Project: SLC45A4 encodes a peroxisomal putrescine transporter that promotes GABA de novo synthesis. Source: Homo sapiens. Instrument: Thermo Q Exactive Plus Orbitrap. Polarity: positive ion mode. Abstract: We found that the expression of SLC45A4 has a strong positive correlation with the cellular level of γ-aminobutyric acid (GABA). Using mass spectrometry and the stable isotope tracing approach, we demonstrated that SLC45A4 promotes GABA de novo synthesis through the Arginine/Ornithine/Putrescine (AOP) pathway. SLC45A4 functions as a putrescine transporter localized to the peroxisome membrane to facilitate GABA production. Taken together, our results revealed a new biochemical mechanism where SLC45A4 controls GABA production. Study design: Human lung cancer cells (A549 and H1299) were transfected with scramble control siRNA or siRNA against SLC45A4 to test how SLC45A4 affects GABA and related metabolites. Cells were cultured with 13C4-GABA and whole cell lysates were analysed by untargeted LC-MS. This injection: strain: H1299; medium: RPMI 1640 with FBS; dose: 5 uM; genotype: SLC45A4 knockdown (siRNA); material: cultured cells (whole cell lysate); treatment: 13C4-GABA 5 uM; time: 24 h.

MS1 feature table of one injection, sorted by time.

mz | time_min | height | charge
265.955 | 1.57 | 4.5e4 | -
261.047 | 1.58 | 1.3e5 | -
143.018 | 1.58 | 8.7e4 | -
203.056 | 1.58 | 7.8e4 | -
196.126 | 1.58 | 6.0e4 | -
377.006 | 1.58 | 4.7e4 | -
214.953 | 1.58 | 6.0e4 | -
116.071 | 1.58 | 5.4e4 | -
152.100 | 1.58 | 4.3e4 | -
120.102 | 1.58 | 3.4e4 | -
228.072 | 1.59 | 5.6e4 | -
213.970 | 1.59 | 5.0e4 | -
327.016 | 1.59 | 4.6e4 | -
140.986 | 1.59 | 4.5e4 | -
297.007 | 1.59 | 2.7e5 | -
189.018 | 1.59 | 1.5e5 | -
118.086 | 1.59 | 1.4e5 | -
341.012 | 1.59 | 9.6e4 | -
150.112 | 1.59 | 4.8e4 | -
181.993 | 1.59 | 3.7e4 | -
123.085 | 1.60 | 7.0e4 | -
172.097 | 1.60 | 4.0e4 | -
86.097 | 1.60 | 7.3e4 | -
106.087 | 1.61 | 1.8e5 | -
196.004 | 1.61 | 9.3e4 | -
338.984 | 1.61 | 4.9e4 | -
205.048 | 1.61 | 4.7e4 | -
301.949 | 1.61 | 4.0e4 | -
102.055 | 1.62 | 7.9e4 | -
337.983 | 1.62 | 7.7e4 | -
172.028 | 1.63 | 5.6e4 | -
198.055 | 1.63 | 4.2e4 | -
188.128 | 1.63 | 3.5e4 | -
182.991 | 1.63 | 5.9e4 | -
272.200 | 1.63 | 4.6e4 | -
162.008 | 1.64 | 2.3e5 | -
145.985 | 1.64 | 1.0e5 | -
397.991 | 1.64 | 8.7e4 | -
87.092 | 1.64 | 8.3e4 | -
179.035 | 1.64 | 5.1e4 | -
84.045 | 1.64 | 4.3e4 | -
179.995 | 1.65 | 1.2e5 | -
180.995 | 1.65 | 1.0e5 | -
87.056 | 1.65 | 6.3e4 | -
96.045 | 1.65 | 5.5e4 | -
113.071 | 1.65 | 4.4e4 | -
199.169 | 1.65 | 3.5e4 | -
243.178 | 1.65 | 3.4e4 | -
103.956 | 1.66 | 6.8e4 | -
141.983 | 1.66 | 5.1e4 | -
126.091 | 1.66 | 3.9e4 | -
191.164 | 1.66 | 3.4e4 | -
147.984 | 1.66 | 4.9e4 | -
163.001 | 1.66 | 4.9e4 | -
191.018 | 1.66 | 4.8e4 | -
83.050 | 1.66 | 4.4e4 | -
278.131 | 1.66 | 3.8e4 | -
814.628 | 1.66 | 3.7e4 | -
166.048 | 1.67 | 1.0e5 | -
355.012 | 1.67 | 6.4e4 | -
140.107 | 1.67 | 4.9e4 | -
182.117 | 1.67 | 4.0e4 | -
680.478 | 1.67 | 3.4e4 | -
164.007 | 1.68 | 1.0e5 | -
321.957 | 1.69 | 4.6e4 | -
89.060 | 1.69 | 4.2e4 | -
139.050 | 1.69 | 4.2e4 | -
117.091 | 1.69 | 3.9e4 | -
246.074 | 1.69 | 3.5e4 | -
166.086 | 1.69 | 3.5e4 | -
354.962 | 1.69 | 7.2e4 | -
313.985 | 1.69 | 6.5e4 | -
237.911 | 1.69 | 4.3e4 | -
181.993 | 1.69 | 3.4e4 | -
151.011 | 1.70 | 4.0e4 | -
746.566 | 1.70 | 5.8e4 | -
223.173 | 1.70 | 4.2e4 | -
838.628 | 1.70 | 3.6e4 | -
836.613 | 1.71 | 4.2e4 | -
101.079 | 1.71 | 3.8e4 | -
243.178 | 1.71 | 3.6e4 | -
339.034 | 1.71 | 4.7e4 | -
746.603 | 1.72 | 4.1e4 | -
320.958 | 1.73 | 6.4e4 | -
157.083 | 1.73 | 4.4e4 | -
774.598 | 1.73 | 4.0e4 | -
149.013 | 1.73 | 6.7e4 | -
99.092 | 1.73 | 4.7e4 | -
814.629 | 1.73 | 3.7e4 | -
785.586 | 1.74 | 5.8e4 | -
809.585 | 1.74 | 5.3e4 | -
735.571 | 1.74 | 3.8e4 | -
326.998 | 1.75 | 5.4e4 | -
768.550 | 1.75 | 4.3e4 | -
413.969 | 1.75 | 3.6e4 | -
162.969 | 1.75 | 1.1e5 | -
554.905 | 1.75 | 4.1e4 | -
335.181 | 1.75 | 3.9e4 | -
571.931 | 1.76 | 4.9e4 | -
449.336 | 1.76 | 4.7e4 | -
152.100 | 1.76 | 3.6e4 | -
140.126 | 1.76 | 7.9e4 | -
112.095 | 1.76 | 5.3e4 | -
252.939 | 1.77 | 6.1e4 | -
220.059 | 1.77 | 3.5e4 | -
419.274 | 1.78 | 2.3e5 | -
239.018 | 1.79 | 1.7e5 | -
223.041 | 1.79 | 4.3e4 | -
235.913 | 1.79 | 1.6e5 | -
250.941 | 1.80 | 6.4e4 | -
197.992 | 1.80 | 5.6e4 | -
283.008 | 1.80 | 4.3e4 | -
298.986 | 1.80 | 3.7e4 | -
254.996 | 1.81 | 5.4e4 | -
401.206 | 1.82 | 8.4e4 | -
233.914 | 1.83 | 1.9e5 | -
197.008 | 1.85 | 4.1e4 | -
341.941 | 1.90 | 3.7e4 | -
206.146 | 1.90 | 5.2e4 | -
382.968 | 1.91 | 7.3e4 | -
205.993 | 1.93 | 2.4e5 | -
158.117 | 1.93 | 5.1e4 | -
341.991 | 1.93 | 7.2e4 | -
164.967 | 1.93 | 5.1e4 | -
246.074 | 1.93 | 3.4e4 | -
182.165 | 1.94 | 5.9e4 | -
184.181 | 1.94 | 5.7e4 | -
266.006 | 1.94 | 4.1e4 | -
210.042 | 1.94 | 3.6e4 | -
115.123 | 1.94 | 1.0e5 | -
157.133 | 1.94 | 7.3e4 | -
180.138 | 1.94 | 3.5e4 | -
205.998 | 1.96 | 9.9e4 | -
142.123 | 1.96 | 8.5e4 | -
183.149 | 1.96 | 6.1e4 | -
200.034 | 1.96 | 6.2e4 | -
343.971 | 1.96 | 3.6e4 | -
98.072 | 1.97 | 3.7e4 | -
207.081 | 1.97 | 3.5e4 | -
211.096 | 1.97 | 7.4e4 | -
238.164 | 1.98 | 5.1e4 | -
167.154 | 1.98 | 4.9e4 | -
372.318 | 1.98 | 3.5e4 | -
265.955 | 1.98 | 8.4e4 | -
206.139 | 1.98 | 3.9e4 | -
224.979 | 1.99 | 1.6e5 | -
253.085 | 1.99 | 3.4e4 | -
315.122 | 2.00 | 1.7e5 | -
97.076 | 2.00 | 4.2e4 | -
272.200 | 2.00 | 3.8e4 | -
249.169 | 2.01 | 4.4e4 | -
257.099 | 2.01 | 3.7e4 | -
256.154 | 2.01 | 9.6e4 | -
198.185 | 2.01 | 8.4e4 | -
204.102 | 2.01 | 3.9e4 | -
278.211 | 2.01 | 3.9e4 | -
185.080 | 2.02 | 4.6e4 | -
229.068 | 2.02 | 3.7e4 | -
259.154 | 2.03 | 9.0e4 | -
101.060 | 2.03 | 7.9e4 | -
266.175 | 2.03 | 5.4e4 | -
240.144 | 2.03 | 3.8e4 | -
183.102 | 2.03 | 3.7e4 | -
344.157 | 2.03 | 9.6e4 | -
218.154 | 2.03 | 5.0e4 | -
532.160 | 2.03 | 4.4e4 | -
358.200 | 2.03 | 3.8e4 | -
149.060 | 2.04 | 2.9e5 | -
284.185 | 2.04 | 1.4e5 | -
371.315 | 2.04 | 1.3e5 | -
322.185 | 2.04 | 1.0e5 | -
235.154 | 2.04 | 9.6e4 | -
203.091 | 2.04 | 7.2e4 | -
191.164 | 2.04 | 7.0e4 | -
232.169 | 2.04 | 6.2e4 | -
238.180 | 2.04 | 4.8e4 | -
322.258 | 2.04 | 4.8e4 | -
336.310 | 2.04 | 4.7e4 | -
262.112 | 2.04 | 4.6e4 | -
294.206 | 2.04 | 3.9e4 | -
363.171 | 2.04 | 3.9e4 | -
200.164 | 2.04 | 3.8e4 | -
234.133 | 2.04 | 1.9e5 | -
327.007 | 2.04 | 1.1e5 | -
168.025 | 2.04 | 1.1e5 | -
419.315 | 2.04 | 9.1e4 | -
338.341 | 2.04 | 8.4e4 | -
167.964 | 2.04 | 8.1e4 | -
310.201 | 2.04 | 6.8e4 | -
249.206 | 2.04 | 5.4e4 | -
186.148 | 2.04 | 5.3e4 | -
227.211 | 2.04 | 4.8e4 | -
268.980 | 2.04 | 4.6e4 | -
270.279 | 2.04 | 4.4e4 | -
296.170 | 2.04 | 4.2e4 | -
202.013 | 2.04 | 4.0e4 | -
227.183 | 2.04 | 3.8e4 | -
120.056 | 2.04 | 3.6e4 | -
384.325 | 2.04 | 3.5e4 | -
101.108 | 2.05 | 2.8e5 | -
